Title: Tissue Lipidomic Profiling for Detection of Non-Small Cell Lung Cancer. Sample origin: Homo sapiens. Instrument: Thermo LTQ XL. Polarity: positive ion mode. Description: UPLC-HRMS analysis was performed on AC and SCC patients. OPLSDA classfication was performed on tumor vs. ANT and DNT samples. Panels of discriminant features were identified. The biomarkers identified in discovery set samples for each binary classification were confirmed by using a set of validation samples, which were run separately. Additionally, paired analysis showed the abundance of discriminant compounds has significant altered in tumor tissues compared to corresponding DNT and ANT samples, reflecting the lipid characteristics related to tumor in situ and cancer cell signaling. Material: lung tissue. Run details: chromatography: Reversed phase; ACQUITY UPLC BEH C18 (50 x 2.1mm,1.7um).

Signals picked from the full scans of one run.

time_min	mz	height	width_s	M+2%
2.78	465.3571	4.9e5	18	-
2.78	899.5279	4.1e5	13	-
2.78	567.3867	4.0e5	9	-
2.80	816.6359	1.3e6	12	-
2.80	590.4541	1.2e6	15	-
2.80	467.3732	7.4e5	25	-
2.80	574.4321	5.1e5	12	-
2.80	185.0767	3.9e5	20	-
2.82	510.4517	2.3e6	12	-
2.82	507.3658	1.5e6	17	-
2.82	502.4101	1.5e6	16	-
2.82	195.1227	6.0e5	47	-
2.82	953.5716	4.9e5	36	-
2.82	538.1448	3.7e5	5	-
2.84	484.4359	1.7e6	10	-
2.84	463.3779	1.2e6	13	-
2.84	610.4314	9.7e5	12	-
2.84	551.3920	6.5e5	12	-
2.84	575.4668	3.9e5	33	-
2.84	682.4432	3.8e5	14	-
2.86	509.3840	1.4e6	12	-
2.86	539.3919	1.0e6	22	-
2.86	489.3127	8.7e5	9	-
2.86	591.4579	5.3e5	12	-
2.86	818.5497	4.3e5	23	-
2.86	386.3990	4.0e5	12	-
2.86	582.4358	4.0e5	7	-
2.86	547.3395	3.8e5	12	-
2.86	587.3914	3.7e5	10	-
2.88	772.5110	5.1e6	70	-
2.88	814.5211	4.0e6	37	-
2.88	531.3656	2.8e6	12	-
2.88	526.4102	1.9e6	14	-
2.88	772.6131	1.6e6	9	-
2.88	491.3728	1.1e6	17	-
2.88	546.4364	7.3e5	14	-
2.88	764.4996	5.0e5	20	-
2.88	661.4650	4.0e5	22	-
2.88	326.3416	3.6e5	9	-
2.91	896.5623	1.0e6	72	-
